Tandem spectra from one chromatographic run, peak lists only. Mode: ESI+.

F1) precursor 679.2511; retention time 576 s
(337.1052,528)
(338.1093,110)
(365.1372,1000)
(366.1404,222)
(367.1446,45)

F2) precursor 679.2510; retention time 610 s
(337.1062,518)
(338.1089,97)
(365.1368,1000)
(366.1397,251)
(367.1443,34)

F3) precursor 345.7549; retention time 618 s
(105.0325,1000)
(130.9983,126)
(145.0162,93)
(163.0766,750)
(164.0764,144)
(174.9869,86)
(184.9867,89)
(189.0070,242)
(195.0633,82)
(203.0220,90)

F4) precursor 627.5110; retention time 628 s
(247.2424,64)
(256.2640,42)
(323.2962,68)
(479.9977,45)
(542.0089,102)
(560.0314,38)
(606.6235,56)
(607.6180,57)
(624.0333,1000)
(625.0321,162)

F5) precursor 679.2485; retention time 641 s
(323.2992,35)
(337.1057,432)
(338.1096,118)
(365.1374,1000)
(366.1380,197)
(367.1369,31)

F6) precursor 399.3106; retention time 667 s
(109.1003,41)
(115.9631,115)
(116.9717,50)
(133.9755,80)
(396.4234,51)
(397.3262,37)
(397.4216,46)
(399.3086,1000)

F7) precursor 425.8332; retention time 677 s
(134.9842,203)
(149.0569,74)
(152.9948,484)
(162.9806,281)
(180.9910,1000)
(181.9950,59)
(199.0012,135)
(220.0432,57)
(255.0644,68)
(403.3211,80)

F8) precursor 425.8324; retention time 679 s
(111.1165,41)
(134.9855,73)
(149.0628,58)
(152.9952,318)
(162.9799,263)
(180.9901,1000)
(199.0002,147)
(237.0455,47)
(402.8188,55)
(423.2309,60)

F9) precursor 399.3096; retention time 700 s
(115.9633,104)
(116.9723,35)
(135.9702,48)
(149.9881,33)
(399.3089,1000)

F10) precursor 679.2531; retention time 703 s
(264.2685,118)
(337.1056,492)
(338.1120,87)
(365.1375,1000)
(366.1393,240)

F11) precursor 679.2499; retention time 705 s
(264.2684,120)
(265.2790,37)
(337.1044,500)
(338.1097,110)
(365.1374,1000)
(366.1400,220)
(367.1405,32)

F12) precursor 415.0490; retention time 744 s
(105.0326,332)
(149.0598,1000)
(150.0630,92)
(150.9834,122)
(195.0126,77)
(212.9861,130)
(220.9941,62)
(239.0002,182)
(265.0164,62)
(283.0273,276)

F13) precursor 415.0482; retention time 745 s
(105.0328,476)
(149.0594,1000)
(150.0635,86)
(150.9832,105)
(195.0100,119)
(212.9848,160)
(239.0009,185)
(257.0151,45)
(265.0158,43)
(283.0260,304)

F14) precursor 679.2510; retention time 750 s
(337.1063,576)
(338.1090,104)
(365.1368,1000)
(366.1412,232)
(367.1439,32)

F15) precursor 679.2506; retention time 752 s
(337.1061,565)
(338.1096,94)
(365.1368,1000)
(366.1398,254)

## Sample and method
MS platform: maXis
Sample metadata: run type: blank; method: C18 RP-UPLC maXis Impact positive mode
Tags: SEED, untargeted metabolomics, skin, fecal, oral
